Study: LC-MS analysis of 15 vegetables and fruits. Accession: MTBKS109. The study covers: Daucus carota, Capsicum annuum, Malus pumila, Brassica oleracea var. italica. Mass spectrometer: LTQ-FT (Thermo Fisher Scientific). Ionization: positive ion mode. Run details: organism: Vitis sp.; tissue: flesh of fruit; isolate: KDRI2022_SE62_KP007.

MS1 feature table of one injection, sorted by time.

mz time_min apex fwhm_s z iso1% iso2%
759.568 95.59 1.0e4 114 - - -
466.267 95.65 9.3e3 21 - - -
546.398 95.65 8.3e3 47 - - -
482.261 95.65 5.4e3 33 - - -
470.261 95.69 6.7e3 56 - - -
468.282 95.75 5.8e3 34 - - -
526.301 95.75 5.5e3 34 - - -
480.280 95.75 5.4e3 13 - - -
494.298 95.75 4.9e3 15 - - -
602.343 95.79 5.9e3 19 - - -
843.095 95.84 1.8e4 49 - - -
502.374 95.84 6.6e3 17 - - -
414.234 95.84 5.7e3 58 - - -
540.302 95.87 6.0e3 32 - - -
614.298 95.91 2.0e4 16 - - -
964.830 95.91 1.6e4 30 - - -
962.241 95.91 1.5e4 37 - - -
839.163 95.91 9.5e3 18 - - -
490.332 95.91 6.6e3 21 - - -
426.288 95.94 6.2e3 45 - - -
484.397 95.94 4.6e3 18 - - -
1124.116 95.97 8.3e3 11 - - -
466.263 95.97 6.7e3 37 - - -
392.224 95.97 3.8e3 19 - - -
967.425 96.01 1.2e4 33 - - -
329.262 96.01 3.1e3 14 - - -
484.275 96.06 8.5e3 71 - - -
745.534 96.06 7.7e3 26 - - -
959.679 96.14 1.1e4 13 - - -
528.297 96.14 6.4e3 34 - - -
674.482 96.23 1.3e4 43 - - -
654.523 96.23 8.8e3 48 - - -
410.238 96.23 8.1e3 111 - - -
584.321 96.23 6.2e3 40 - - -
492.291 96.23 5.4e3 16 - - -
408.222 96.27 6.8e3 82 - - -
323.242 96.27 3.1e3 20 - - -
450.269 96.30 6.6e3 116 - - -
952.832 96.37 6.9e3 18 - - -
279.232 96.37 6.2e3 28 - - -
612.308 96.37 4.3e3 16 - - -
394.904 96.41 9.4e3 26 - - -
426.234 96.44 7.5e3 34 - - -
510.292 96.44 6.3e3 40 - - -
953.847 96.44 5.8e3 23 - - -
410.240 96.48 9.0e3 34 - - -
959.691 96.52 9.4e3 28 - - -
540.304 96.52 6.6e3 26 - - -
506.301 96.52 5.7e3 15 - - -
612.646 96.56 2.1e4 106 - - -
1120.589 96.56 1.0e4 26 - - -
671.555 96.56 8.5e3 38 - - -
751.771 96.61 9.9e3 144 - - -
500.267 96.61 5.9e3 26 - - -
354.317 96.61 5.0e3 22 - - -
600.476 96.65 9.2e3 19 - - -
839.169 96.65 9.0e3 50 - - -
391.284 96.65 7.3e3 76 - - -
436.255 96.65 5.6e3 24 - - -
519.138 96.65 4.3e3 17 - - -
558.310 96.70 8.0e3 34 - - -
785.580 96.74 1.3e4 19 - - -
653.593 96.74 8.8e3 57 - - -
759.580 96.74 7.1e3 24 - - -
748.643 96.77 1.6e4 37 - - -
299.258 96.77 1.1e4 37 - - -
598.343 96.77 5.2e3 21 - - -
482.258 96.81 8.4e3 29 - - -
329.289 96.85 4.5e3 19 - - -
654.601 96.88 6.7e3 29 - - -
953.848 96.88 5.9e3 19 - - -
426.288 96.88 4.7e3 12 - - -
1120.615 96.93 1.0e4 16 - - -
959.674 96.97 1.1e4 50 - - -
524.309 96.97 6.7e3 28 - - -
398.238 96.97 6.0e3 9 - - -
847.056 97.00 7.8e3 12 - - -
271.188 97.00 7.3e3 31 - - -
426.231 97.00 6.1e3 17 - - -
482.266 97.05 7.1e3 54 - - -
450.263 97.05 5.4e3 24 - - -
490.337 97.09 6.0e3 56 - - -
406.241 97.09 4.6e3 29 - - -
644.495 97.14 1.1e4 50 - - -
414.233 97.14 6.6e3 58 - - -
654.529 97.14 6.3e3 15 - - -
537.533 97.14 6.2e3 56 - - -
1124.114 97.18 9.8e3 16 - - -
528.303 97.21 7.7e3 63 - - -
368.574 97.21 6.8e3 28 - - -
267.268 97.24 6.9e3 16 - - -
967.414 97.28 1.3e4 61 - - -
759.575 97.28 9.8e3 43 - - -
654.517 97.28 9.1e3 23 - - -
671.546 97.28 8.7e3 76 - - -
749.422 97.28 8.2e3 16 - - -
470.265 97.28 6.9e3 45 - - -
468.277 97.32 6.8e3 88 - - -
494.299 97.32 6.2e3 25 - - -
621.415 97.32 3.9e3 11 - - -
